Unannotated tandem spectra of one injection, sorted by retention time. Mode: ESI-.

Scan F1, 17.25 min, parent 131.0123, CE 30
60.7676|456 / 68.3182|484 / 71.4628|999 / 73.5107|508 / 77.1040|476 / 80.7901|524 /
84.7395|434 / 101.3927|480 / 109.9140|468

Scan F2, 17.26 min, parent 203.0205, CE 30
129.0197|60 / 130.0166|175 / 157.0151|323 / 158.0108|999

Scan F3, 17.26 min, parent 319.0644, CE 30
130.0166|223 / 131.0123|342 / 173.0269|298 / 174.0244|999 / 175.0191|562 / 187.0430|201 /
188.0393|676 / 189.0363|242 / 214.9942|313 / 278.9885|300 / 287.0395|295 / 288.0338|250 /
301.0568|581 / 302.0496|534

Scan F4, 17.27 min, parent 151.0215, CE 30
104.0196|217 / 105.0158|999 / 125.9589|47 / 130.0166|102 / 131.0123|394 / 151.0192|70

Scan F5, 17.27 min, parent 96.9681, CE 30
54.6868|22 / 74.2407|23 / 78.9574|999 / 79.9556|34

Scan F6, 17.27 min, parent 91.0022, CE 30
72.1165|999 / 87.6709|590 / 88.7744|613

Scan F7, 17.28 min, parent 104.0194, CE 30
62.6135|242 / 66.1781|265 / 70.8519|999 / 87.0013|291

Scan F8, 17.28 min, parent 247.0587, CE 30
101.0209|83 / 102.0036|123 / 173.0269|322 / 174.0222|596 / 176.9971|128 / 201.0215|372 /
202.0173|634 / 206.9874|78 / 217.0328|84 / 218.0310|139 / 219.0299|117 / 220.0295|135 /
226.9918|120 / 247.0576|999

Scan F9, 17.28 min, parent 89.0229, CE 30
51.0905|97 / 72.9603|101 / 75.2458|102 / 89.0231|999

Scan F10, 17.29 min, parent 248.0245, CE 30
103.0004|201 / 112.9837|125 / 117.0161|95 / 173.0265|186 / 174.0240|868 / 175.0190|565 /
201.0216|231 / 202.0194|999 / 203.0147|644 / 218.0316|151 / 219.0261|147 / 220.0296|135 /
221.0266|108 / 228.9901|90

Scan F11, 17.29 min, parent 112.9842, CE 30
62.1406|25 / 64.4976|24 / 68.9943|999 / 70.7496|45 / 74.3324|26 / 87.5986|27 /
94.1390|24 / 112.9837|85

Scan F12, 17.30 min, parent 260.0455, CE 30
128.0234|45 / 129.0198|604 / 130.0166|999 / 131.0122|279 / 154.9915|23 / 174.9967|30 /
216.0387|86 / 217.0328|274 / 218.0309|113 / 242.0351|85 / 243.0306|133 / 260.0464|75

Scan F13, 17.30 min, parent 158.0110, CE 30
87.0051|29 / 92.9947|53 / 102.9869|80 / 114.9874|71 / 129.0199|123 / 130.0166|999 /
131.0123|986 / 149.0237|28 / 158.0107|213

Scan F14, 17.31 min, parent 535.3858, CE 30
94.9788|152 / 122.9746|41 / 150.8715|45 / 386.2284|52 / 489.3794|999 / 490.3878|155

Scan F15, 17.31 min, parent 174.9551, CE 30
111.0052|46 / 118.9647|77 / 129.0198|30 / 130.0166|50 / 132.9814|29 / 146.9609|999 /
147.9647|23 / 154.9915|94 / 160.9756|97 / 174.9553|108

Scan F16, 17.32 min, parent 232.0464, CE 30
86.0085|25 / 87.0052|64 / 99.9243|21 / 100.0248|17 / 101.0211|32 / 102.0037|42 /
102.9997|13 / 115.9195|21 / 144.9225|10 / 187.0430|17 / 187.8707|13 / 200.0220|10 /
214.0376|10 / 232.0474|999

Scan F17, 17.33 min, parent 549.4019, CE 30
70.9975|799 / 283.7742|246 / 325.1551|289 / 411.4934|299 / 503.3926|999 / 504.3904|279

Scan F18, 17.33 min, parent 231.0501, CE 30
86.0085|39 / 87.0048|55 / 99.9243|32 / 100.0248|26 / 101.0209|32 / 102.0036|13 /
115.9193|37 / 143.9510|11 / 182.9855|15 / 187.8707|17 / 190.9915|29 / 210.9992|32 /
214.0346|19 / 231.0515|999

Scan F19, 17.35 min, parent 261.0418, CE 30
129.0198|265 / 130.0166|999 / 131.0122|603 / 216.0376|29 / 217.0357|160 / 218.0308|250 /
219.0261|34 / 243.0305|81 / 244.0290|89 / 261.0431|92

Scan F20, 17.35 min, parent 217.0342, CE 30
86.0086|61 / 87.0050|70 / 130.0152|7 / 131.0123|9 / 143.0348|42 / 144.0313|94 /
152.9959|7 / 171.0303|121 / 172.0274|329 / 176.9971|11 / 197.0031|14 / 199.0249|22 /
200.0202|30 / 217.0328|999

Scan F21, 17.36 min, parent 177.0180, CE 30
92.9946|999 / 102.0036|192 / 113.0006|962 / 115.0190|98 / 130.0166|239 / 131.0131|579 /
132.0119|776 / 137.0004|99 / 145.0284|187 / 146.0108|102 / 147.0082|245 / 177.0172|790

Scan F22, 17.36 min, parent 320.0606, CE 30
80.9640|331 / 130.0166|330 / 131.0123|313 / 174.0242|844 / 175.0191|999 / 188.0394|442 /
189.0360|533 / 214.9942|186 / 276.0549|229 / 287.0395|257 / 288.0341|539 / 301.0520|316 /
302.0503|939 / 303.0487|311

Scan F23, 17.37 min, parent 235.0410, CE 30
89.0035|286 / 102.0036|178 / 102.9998|999 / 131.0123|95 / 145.0284|85 / 150.9999|66 /
174.0221|81 / 188.0392|227 / 189.0366|438 / 194.9862|103 / 214.9956|165 / 217.0327|229 /
218.0310|408 / 235.0428|173

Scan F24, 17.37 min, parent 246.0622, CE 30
101.0209|77 / 102.0036|61 / 115.0190|66 / 130.9909|54 / 173.0267|158 / 180.9872|111 /
200.0247|64 / 201.0219|250 / 204.9881|104 / 217.0359|55 / 218.0310|104 / 219.0268|93 /
226.9950|58 / 246.0630|999

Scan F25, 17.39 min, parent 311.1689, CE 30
183.0088|7 / 311.1695|999

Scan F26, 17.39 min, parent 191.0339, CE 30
58.9931|125 / 87.9237|41 / 102.9471|999 / 103.9188|54 / 105.0158|23 / 111.0074|32 /
129.0198|21 / 130.0165|47 / 131.0123|22 / 142.9926|26 / 146.9371|353 / 160.8422|35 /
170.9857|55

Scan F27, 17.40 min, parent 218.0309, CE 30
86.0087|26 / 87.0051|71 / 130.0152|8 / 143.0364|11 / 144.0314|76 / 145.0282|67 /
171.0302|18 / 172.0274|197 / 173.0224|222 / 174.0439|7 / 198.9983|7 / 200.0194|21 /
201.0158|15 / 218.0310|999

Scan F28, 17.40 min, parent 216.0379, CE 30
85.0125|34 / 86.0087|120 / 87.0051|50 / 130.0166|19 / 133.0090|41 / 143.0346|106 /
152.9959|41 / 170.0332|24 / 171.0303|353 / 176.9948|23 / 197.0032|41 / 198.0274|26 /
199.0249|45 / 216.0384|999

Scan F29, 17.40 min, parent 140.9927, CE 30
58.9351|775 / 62.0784|796 / 98.9761|793 / 139.0848|999

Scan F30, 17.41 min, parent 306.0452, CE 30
130.0159|144 / 131.0122|226 / 145.0284|79 / 173.0269|111 / 174.0241|774 / 175.0191|999 /
234.1878|89 / 244.0281|115 / 262.0388|176 / 263.0352|113 / 266.9874|152 / 287.0388|260 /
288.0334|588 / 289.0327|228

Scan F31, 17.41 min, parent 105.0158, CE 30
61.5946|415 / 72.1699|999 / 82.3553|407

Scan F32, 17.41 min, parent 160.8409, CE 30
99.0434|27 / 101.0228|27 / 104.0196|22 / 105.0158|65 / 115.0190|21 / 116.9849|30 /
120.9889|23 / 121.9042|19 / 131.0123|25 / 131.9834|59 / 132.9801|115 / 160.8403|999

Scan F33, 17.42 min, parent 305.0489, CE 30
130.0167|154 / 131.0126|135 / 145.0285|203 / 173.0271|389 / 174.0242|999 / 175.0192|432 /
234.1852|117 / 243.0307|88 / 244.9818|137 / 261.0442|120 / 262.0382|154 / 264.9913|135 /
287.0395|535 / 288.0335|427

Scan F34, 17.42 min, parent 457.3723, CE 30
188.2401|13 / 295.2466|89 / 313.2572|168 / 331.2683|184 / 332.2715|25 / 367.3042|87 /
385.3156|596 / 386.3143|81 / 457.3707|999

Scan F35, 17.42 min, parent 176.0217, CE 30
72.9626|54 / 92.9945|420 / 111.0052|74 / 112.0464|53 / 113.0005|591 / 118.9647|90 /
130.0166|193 / 131.0123|210 / 144.0314|64 / 146.9608|999 / 148.9409|63 / 154.9915|109 /
160.9758|88 / 176.0226|317

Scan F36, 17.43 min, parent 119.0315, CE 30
62.2374|984 / 62.6013|849 / 68.4619|868 / 72.1490|926 / 84.5696|999

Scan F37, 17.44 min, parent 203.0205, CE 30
129.0198|73 / 130.0166|188 / 157.0152|346 / 158.0108|999 / 160.0270|21

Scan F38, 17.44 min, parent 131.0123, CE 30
52.3919|510 / 61.3532|568 / 72.9632|808 / 78.1085|548 / 82.6339|541 / 131.0123|999

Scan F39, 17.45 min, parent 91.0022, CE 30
66.8578|756 / 71.0367|758 / 72.1455|999

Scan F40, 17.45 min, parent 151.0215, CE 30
104.0196|167 / 105.0158|999 / 130.0152|56 / 131.0124|426

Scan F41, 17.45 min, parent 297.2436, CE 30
68.9942|9 / 83.0489|137 / 99.0799|17 / 112.9837|26 / 171.0154|9 / 180.9876|10 /
213.1847|25 / 253.2536|129 / 254.2542|18 / 256.9832|27 / 276.9883|17 / 279.2323|82 /
280.2347|16 / 297.2439|999

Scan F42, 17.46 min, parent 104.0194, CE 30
51.4323|476 / 52.0059|496 / 71.4622|999 / 73.7673|493

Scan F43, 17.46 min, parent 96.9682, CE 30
56.0940|23 / 69.6247|23 / 72.9609|23 / 74.2662|21 / 78.9574|999

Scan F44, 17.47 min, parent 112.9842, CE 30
58.8871|28 / 68.9942|999 / 92.9947|35 / 112.9848|54

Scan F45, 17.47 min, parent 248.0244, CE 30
103.0000|213 / 112.9847|142 / 173.0267|214 / 174.0241|750 / 175.0191|470 / 201.0203|185 /
202.0196|999 / 203.0141|621 / 217.0359|103 / 218.0306|172 / 219.0267|139 / 220.0294|132 /
221.0266|99 / 228.9901|100

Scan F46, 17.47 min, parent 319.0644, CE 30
131.0123|343 / 173.0269|326 / 174.0240|999 / 175.0193|486 / 187.0430|374 / 188.0390|794 /
189.0363|376 / 194.9862|326 / 214.9939|576 / 278.9885|433 / 287.0395|474 / 300.0586|296 /
301.0547|562 / 302.0504|555

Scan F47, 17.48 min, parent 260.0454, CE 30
128.0236|43 / 129.0198|633 / 130.0166|999 / 131.0123|291 / 154.9915|27 / 174.9974|37 /
216.0383|110 / 217.0328|257 / 218.0307|96 / 242.0345|72 / 243.0305|137 / 260.0464|81

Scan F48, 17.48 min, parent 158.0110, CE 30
86.9921|22 / 92.9947|43 / 102.9868|51 / 112.0059|21 / 114.9872|103 / 129.0199|112 /
130.0165|837 / 131.0122|999 / 140.8740|20 / 149.0237|25 / 158.0105|249

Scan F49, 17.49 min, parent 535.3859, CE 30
94.9787|156 / 125.1543|31 / 382.0508|42 / 390.9803|46 / 489.3795|999 / 490.3878|179

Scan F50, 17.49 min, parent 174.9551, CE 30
90.9987|31 / 111.0052|38 / 118.9647|75 / 129.0198|26 / 130.0152|51 / 146.9593|999 /
154.9917|109 / 160.9758|92 / 174.9555|103

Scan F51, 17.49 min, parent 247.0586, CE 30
87.0051|83 / 102.0039|169 / 102.9997|88 / 173.0271|321 / 174.0222|550 / 176.9971|98 /
201.0218|391 / 202.0175|702 / 217.0328|74 / 218.0313|174 / 219.0299|126 / 220.0295|108 /
226.9918|132 / 247.0582|999

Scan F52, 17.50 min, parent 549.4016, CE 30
59.9175|260 / 166.8138|262 / 192.0473|269 / 339.1375|279 / 374.9548|262 / 503.3926|999 /
504.4011|440

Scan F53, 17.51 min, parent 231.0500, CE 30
86.0085|56 / 87.0050|62 / 99.9243|35 / 100.0248|26 / 101.0209|23 / 115.9193|22 /
144.9225|13 / 171.0048|12 / 187.8707|17 / 190.9915|21 / 200.0194|12 / 210.9992|37 /
214.0346|15 / 231.0515|999

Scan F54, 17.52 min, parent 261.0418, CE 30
129.0197|257 / 130.0165|999 / 131.0121|629 / 216.0383|33 / 217.0354|177 / 218.0306|280 /
219.0266|41 / 243.0303|92 / 244.0288|98 / 261.0433|106

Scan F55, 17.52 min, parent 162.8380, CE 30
69.9805|153 / 74.0300|22 / 89.0041|56 / 90.1103|24 / 92.9938|95 / 118.9908|260 /
130.0166|56 / 131.0123|86 / 142.9911|120 / 144.0314|35 / 147.0437|27 / 158.9874|28 /
162.8380|999

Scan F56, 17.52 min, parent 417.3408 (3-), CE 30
143.1842|201 / 149.0267|999 / 150.1359|203 / 272.9963|486 / 282.4818|186 / 296.5403|297 /
356.9793|410 / 376.9808|383 / 399.0441|336 / 483.1354|224 / 753.4039|229 / 830.6255|249 /
1154.1284|283 / 1197.3289|253

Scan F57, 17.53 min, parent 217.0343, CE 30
71.9778|11 / 86.0085|65 / 87.0050|71 / 130.0166|12 / 133.0090|9 / 143.0350|37 /
144.0313|100 / 152.9959|20 / 171.0302|119 / 172.0273|390 / 197.0031|15 / 199.0223|20 /
200.0193|25 / 217.0328|999

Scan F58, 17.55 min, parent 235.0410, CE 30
89.0036|228 / 102.0034|198 / 102.9997|999 / 131.0123|84 / 145.0284|94 / 159.0083|77 /
170.9878|115 / 174.0221|136 / 188.0391|199 / 189.0359|564 / 214.9938|169 / 217.0328|280 /
218.0315|331 / 235.0433|117

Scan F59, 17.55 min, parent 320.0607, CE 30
130.0166|192 / 131.0123|277 / 145.0284|183 / 174.0243|999 / 175.0194|887 / 188.0396|513 /
189.0354|416 / 214.9942|172 / 260.9996|167 / 276.0549|192 / 288.0338|329 / 301.0520|231 /
302.0498|839 / 303.0487|278

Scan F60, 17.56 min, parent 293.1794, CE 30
55.0570|6 / 70.9051|20 / 84.0680|7 / 92.9938|7 / 96.9583|135 / 130.0152|9 /
131.0123|28 / 145.0284|9 / 219.0268|10 / 232.0474|14 / 232.9823|9 / 252.9900|16 /
293.1789|999

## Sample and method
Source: Homo sapiens
Instrument: Agilent 6545 QTOF
Sample: material: breast cancer cells; genotype: KDM2B knockdown (shKDM2B); extract: 80% methanol; strain: MDA-MB-231; chromatography: Reversed phase; Agilent InfityLab Poroshell 120 SB-C18 (100 x 2.1mm, 2.7um)
Project: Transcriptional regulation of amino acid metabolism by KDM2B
